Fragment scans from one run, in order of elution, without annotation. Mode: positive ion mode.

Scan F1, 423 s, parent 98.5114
87.003 100
96.008 63

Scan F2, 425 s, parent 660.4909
660.488 100
643.459 15
89.054 8
273.231 7
141.167 6
265.059 5
177.112 5
604.716 5
447.924 5
574.883 4
658.467 4
243.157 4
657.159 4
82.948 4
188.110 4
518.889 4
100.123 3
430.876 3
459.835 3
657.573 3
201.106 3
482.970 3

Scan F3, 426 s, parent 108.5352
87.004 100
106.029 44
96.009 42
86.007 31
85.990 30
107.015 25
90.900 24

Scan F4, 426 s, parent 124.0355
124.035 100
121.030 18
102.021 15
84.960 12
122.024 7

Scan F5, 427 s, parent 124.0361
124.038 100
111.025 9
113.966 8

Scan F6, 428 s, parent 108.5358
96.009 100
106.030 84
98.011 61
81.032 57
97.027 54
97.988 38
86.005 32

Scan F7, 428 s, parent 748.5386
748.539 100
133.087 13
606.550 12
605.559 11
89.055 10
87.043 9
184.064 9
228.999 6
177.095 6
746.482 6
609.202 6
273.232 6
536.754 5
731.518 5
334.803 5
424.784 5
473.987 5
630.706 5
744.934 5
342.318 5
491.238 5
534.715 5

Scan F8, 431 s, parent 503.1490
503.148 100
409.104 22
121.027 18
338.777 10
381.243 10
461.878 9
386.302 9
455.033 8
469.978 8
327.697 8
143.121 7
313.251 7
354.928 7
377.845 7
157.067 6
122.029 6
443.050 6
332.924 6
291.258 6
435.311 6
282.889 5
340.302 5

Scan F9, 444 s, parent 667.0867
622.026 100
623.031 32
540.015 20
356.952 11
317.707 10
624.042 10
559.009 10
448.844 10
483.404 9
477.989 9
117.096 9
475.993 9
134.046 8
341.327 8
325.151 8
329.959 8
270.912 8
312.990 8
512.807 8
214.097 7
331.970 7
332.951 7

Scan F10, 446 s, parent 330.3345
330.331 100
149.056 45
190.075 13
175.029 11
303.182 11
254.960 11
292.995 10
302.033 10
163.075 9
239.221 9
282.279 9
137.043 8
83.021 8
202.208 8
220.904 8
269.309 8
134.998 8
151.146 7
202.109 7
223.062 7
250.931 6
312.793 6

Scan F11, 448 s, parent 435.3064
435.307 100
222.099 33
426.304 32
191.182 18
247.076 17
162.071 16
330.213 16
294.153 16
369.214 15
383.110 15
143.088 14
221.143 14
259.236 14
391.227 14
258.130 13
292.949 13
353.741 13
426.792 13
393.849 13
398.109 13
287.272 12
365.269 12

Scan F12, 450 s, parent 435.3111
435.308 100
162.077 37
426.294 32
426.816 18
192.091 14
124.124 13
294.144 13
349.222 13
414.726 13
340.218 12
345.763 12
383.446 12
343.957 12
371.246 12
184.074 11
245.115 11
206.201 10
322.187 10
419.257 10
395.358 10
285.106 10
249.915 9

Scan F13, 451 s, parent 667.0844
622.026 100
623.026 15
228.913 13
539.987 12
605.460 11
272.930 10
665.523 9
261.072 7
329.255 7
476.391 7
646.256 7
395.956 6
386.947 6
534.324 6
554.848 6
431.221 6
458.786 6
664.466 6
311.954 6
372.903 6
657.004 6
663.280 6

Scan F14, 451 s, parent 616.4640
616.460 100
558.012 40
599.444 38
475.984 34
227.939 32
246.921 30
228.908 30
540.002 24
133.087 23
245.939 22
384.840 22
426.815 21
502.596 21
609.404 20
89.059 19
165.939 19
406.069 19
612.278 19
474.055 18
569.986 18
203.995 17
287.932 17

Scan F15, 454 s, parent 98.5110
87.004 100
90.948 36
88.016 35
81.034 33
74.955 27

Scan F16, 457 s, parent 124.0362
124.037 100
102.025 17
120.028 13
96.067 12
95.032 11
105.054 11
113.964 8

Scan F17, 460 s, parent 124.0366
124.034 100
104.039 33
100.032 23
100.937 20
81.041 16
113.963 9

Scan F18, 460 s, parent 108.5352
96.009 100
87.003 78
106.033 62
99.016 29
107.020 22
98.014 17

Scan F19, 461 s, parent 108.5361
98.013 100
87.002 86
97.029 63
106.033 41
81.053 23
89.949 23
96.000 23

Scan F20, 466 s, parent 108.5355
96.008 100
87.003 81
95.011 23
81.034 19
97.004 18

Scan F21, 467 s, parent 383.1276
383.127 100
121.028 53
289.086 29
233.103 15
115.038 13
179.090 12
197.057 12
203.050 12
248.937 11
261.092 11
381.334 10
290.083 9
359.251 9
153.027 9
97.096 9
311.043 9
213.053 8
225.117 8
365.292 8
121.002 8
303.055 8
124.042 8

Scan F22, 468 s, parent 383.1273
383.128 100
121.028 11
289.086 9
168.055 7
233.095 6
228.226 5
381.331 5
122.031 5
284.686 4
327.929 4
364.354 4
190.076 4
338.951 4
359.900 4
284.909 4
345.870 4
351.074 4
198.993 3
213.048 3
324.321 3
324.935 3
361.254 3

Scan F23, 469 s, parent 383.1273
383.129 100
121.027 30
289.085 20
342.253 6
381.112 6
278.094 5
113.034 4
381.183 4
177.115 4
287.031 4
140.078 4
339.954 4
364.338 4
142.008 3
177.031 3
214.058 3
299.998 3
326.921 3
342.898 3
213.055 3
350.277 3
353.159 3

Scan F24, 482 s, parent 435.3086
435.311 100
345.770 22
322.187 19
330.222 19
180.085 18
433.786 18
426.293 17
426.803 16
346.258 16
417.304 15
294.179 13
323.941 13
222.096 13
163.148 12
107.068 12
304.090 12
355.917 12
192.083 11
230.979 11
369.360 11
383.934 11
273.081 11

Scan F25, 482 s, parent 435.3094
435.310 100
192.085 33
162.071 30
183.087 19
426.304 17
167.045 14
191.168 14
170.944 13
426.802 13
274.931 13
431.315 13
335.924 12
222.097 12
274.049 12
335.220 12
339.338 12
205.196 11
330.713 11
357.240 11
367.008 11
393.772 11
265.230 10

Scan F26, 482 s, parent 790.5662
605.552 100
184.072 32
606.558 26
790.567 22
788.619 16
604.532 12
247.242 8
603.544 8
333.868 8
607.556 8
95.102 8
341.305 7
352.288 7
622.854 7
140.073 7
177.113 7
527.189 7
336.324 7
524.297 6
342.317 6
660.246 6
730.770 6

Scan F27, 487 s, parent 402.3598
283.261 100
402.354 99
284.267 16
400.422 14
188.922 11
303.969 11
275.232 11
133.971 9
381.992 9
252.115 8
271.093 8
359.677 8
360.758 8
153.102 8
332.032 8
381.164 8
216.054 7
286.195 7
295.052 7
311.288 7
343.201 7
391.303 7

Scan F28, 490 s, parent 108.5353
87.004 100
105.023 48
96.014 44
98.012 41
97.025 34
107.016 21

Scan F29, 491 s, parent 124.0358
124.035 100
88.022 40
118.032 18

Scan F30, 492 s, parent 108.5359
96.011 100
98.013 84
87.002 74
107.015 43
97.028 41
106.045 41
107.035 30
97.913 18

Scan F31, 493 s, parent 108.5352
98.014 100
96.007 99
107.016 45
88.024 44
74.931 39
104.034 39

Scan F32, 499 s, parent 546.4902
546.487 100
544.487 6
184.078 5
529.413 5
530.374 5
405.292 5
528.477 5
536.363 5
338.934 5
387.199 4
335.105 4
474.217 4
236.194 4
543.473 4
95.092 4
322.267 4
489.827 4
136.925 3
177.165 3
260.983 3
469.256 3
279.245 3

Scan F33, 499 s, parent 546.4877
546.492 100
543.469 4
303.106 4
487.165 4
528.468 4
322.219 4
459.111 4
269.213 4
300.892 4
350.991 4
531.457 4
544.030 4
254.201 3
265.098 3
388.899 3
222.108 3
532.328 3
336.288 3
340.126 3
478.182 3
498.834 3
89.058 3

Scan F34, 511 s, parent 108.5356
98.014 100
97.028 78
94.013 74
96.009 67
77.995 63
89.017 61
81.032 41
97.130 39

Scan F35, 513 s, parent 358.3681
358.369 100
163.070 12
138.105 6
314.256 6
321.236 6
340.367 6
332.216 6
301.191 6
339.283 5
356.281 5
341.263 5
179.179 5
220.020 5
317.178 5
249.246 4
304.996 4
300.951 4
336.026 4
336.927 3
279.074 3
293.950 3
356.322 2

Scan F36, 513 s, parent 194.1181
194.115 100
135.043 49
84.079 15
178.073 14
139.052 13
116.967 13
165.040 12
170.954 12
121.073 12
121.102 12
167.068 11
152.036 11
133.054 8
192.136 8

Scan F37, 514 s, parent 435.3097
435.308 100
162.075 24
426.303 15
377.028 11
203.039 9
192.090 9
232.156 9
229.111 9
259.996 9
95.086 8
177.160 8
340.203 8
390.984 8
135.114 8
126.020 8
418.795 7
214.952 7
433.402 7
324.209 7
149.023 7
294.154 7
322.964 7

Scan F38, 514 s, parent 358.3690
358.370 100
356.376 13
340.355 9
216.941 8
341.365 7
125.996 6
119.082 6
149.130 6
356.203 6
321.286 6
356.797 6
163.073 5
265.249 5
267.265 5
314.207 5
181.159 4
227.142 4
318.933 4
339.341 4
217.076 4
308.873 3

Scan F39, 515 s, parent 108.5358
87.004 100
106.033 61
96.007 25
81.034 20
86.006 20
98.012 20
98.948 19

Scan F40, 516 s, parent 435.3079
435.310 100
162.076 20
426.299 18
202.104 14
229.091 14
186.080 14
245.226 13
374.786 12
228.080 12
222.106 11
95.083 11
289.033 10
355.037 10
430.206 10
149.025 10
192.067 10
133.083 9
427.807 9
123.111 9
137.131 9
192.892 9
245.149 9

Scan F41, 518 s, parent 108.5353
87.002 100
98.016 34
95.014 27
81.037 24
96.000 23
105.016 23
106.999 17
95.033 10

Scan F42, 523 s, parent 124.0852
124.086 100
107.065 23
102.018 16
113.966 10

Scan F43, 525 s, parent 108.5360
98.012 100
96.006 88
87.000 57
96.065 39

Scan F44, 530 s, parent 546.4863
546.487 100
428.297 10
191.181 8
510.475 8
424.140 7
543.818 7
133.993 6
259.150 6
337.994 6
390.287 6
544.499 6
312.852 6
217.184 6
540.920 6
253.284 5
309.216 5
528.006 5
419.134 5
192.852 5
305.139 5
483.374 5
501.458 5

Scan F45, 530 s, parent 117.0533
117.052 100
99.047 11
76.038 10
89.066 6

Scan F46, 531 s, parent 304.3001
304.301 100
123.113 14
153.090 12
302.271 7
279.889 7
302.215 6
264.989 5
208.862 5
218.855 5
244.086 5

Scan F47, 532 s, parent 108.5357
96.008 100
107.020 47
86.003 41
81.027 31

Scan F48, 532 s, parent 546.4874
546.489 100
528.476 8
544.478 6
189.164 5
504.797 4
206.109 4
384.761 4
197.045 4
189.012 3
198.937 3
421.284 3
502.368 3
526.634 3
149.098 3
198.084 3
103.041 3
221.137 3
345.307 3
295.959 3
492.441 3
258.073 3
286.972 3

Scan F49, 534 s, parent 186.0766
186.073 100
143.996 93
145.050 50
162.004 43
85.029 39
173.077 30
180.018 29
179.980 29
158.034 28
98.980 26
97.988 24
126.095 23
123.076 22
169.082 21
84.951 20
145.949 19
163.943 19
170.976 19
146.029 18
144.959 17
163.975 17
126.017 16

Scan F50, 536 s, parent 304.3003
304.301 100
84.083 11
284.172 11
125.097 9
302.161 8
133.079 7
145.007 7
289.237 7
113.060 7
151.095 7
203.040 7
225.004 6
283.041 6
256.897 6
287.282 6
207.098 6
251.201 6
137.130 6
227.079 6
243.091 6
302.201 5

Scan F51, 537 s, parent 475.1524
475.152 100
289.083 41
213.055 31
169.063 10
127.151 9
290.095 9
133.068 9
168.064 9
251.138 8
214.058 8
203.177 7
140.063 6
205.115 6
218.073 6
232.091 6
327.879 6
208.999 5
324.924 5
390.238 5
131.053 5
237.092 5
337.272 5

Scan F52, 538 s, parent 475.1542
475.153 100
213.053 61
289.083 36
168.058 13
233.093 10
235.064 9
157.066 9
290.082 7
177.115 7
465.813 6
241.191 6
372.925 6
195.135 6
265.169 6
345.924 5
344.323 5
465.303 5
295.677 4
269.233 4
283.089 4
204.067 4
338.839 4

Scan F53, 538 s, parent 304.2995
304.298 100
143.092 10
276.931 10
80.052 10
133.090 9
107.068 8
302.257 8
189.040 7
91.051 7
218.928 6
202.866 6
136.074 5
293.199 5
302.126 5
250.801 4
282.795 4

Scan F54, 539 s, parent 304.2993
304.301 100
302.300 12
113.057 9
118.041 9
135.112 9
208.816 9
302.266 9
284.074 8
111.117 5
107.043 5

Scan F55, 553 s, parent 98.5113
87.003 100
86.990 90
96.002 70
88.021 37

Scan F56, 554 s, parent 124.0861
124.085 100
102.954 11

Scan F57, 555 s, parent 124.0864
124.085 100
84.959 4
100.026 4

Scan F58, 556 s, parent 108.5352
96.008 100
77.997 71
86.011 34
95.008 33
88.023 28
87.002 23
86.101 22

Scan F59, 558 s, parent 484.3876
484.385 100
467.351 57
482.479 57
468.368 41
225.047 30
442.744 22
285.039 21
226.067 19
229.215 19
481.455 19
133.084 18
226.021 18
273.236 17
379.323 17
380.939 17
482.362 17
221.140 16
228.232 16
475.913 16
256.271 16
166.115 15
225.103 15

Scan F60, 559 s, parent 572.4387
572.438 100
570.460 23
555.417 22
557.433 18
155.108 16
569.448 15
250.212 15
87.041 14
117.092 13
397.197 13
111.076 13
569.244 13
134.090 13
252.276 13
570.501 13
443.033 12
229.200 11
480.840 11
175.143 11
282.284 11
415.253 11
442.293 11

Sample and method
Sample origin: Homo sapiens
Instrument: maXis
This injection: blank or medium control
Material: sputum
Extract: ethyl acetate and methanol
Method: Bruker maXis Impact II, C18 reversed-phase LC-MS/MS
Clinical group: cystic fibrosis
Data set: Longitudinal CF Sputum Samples
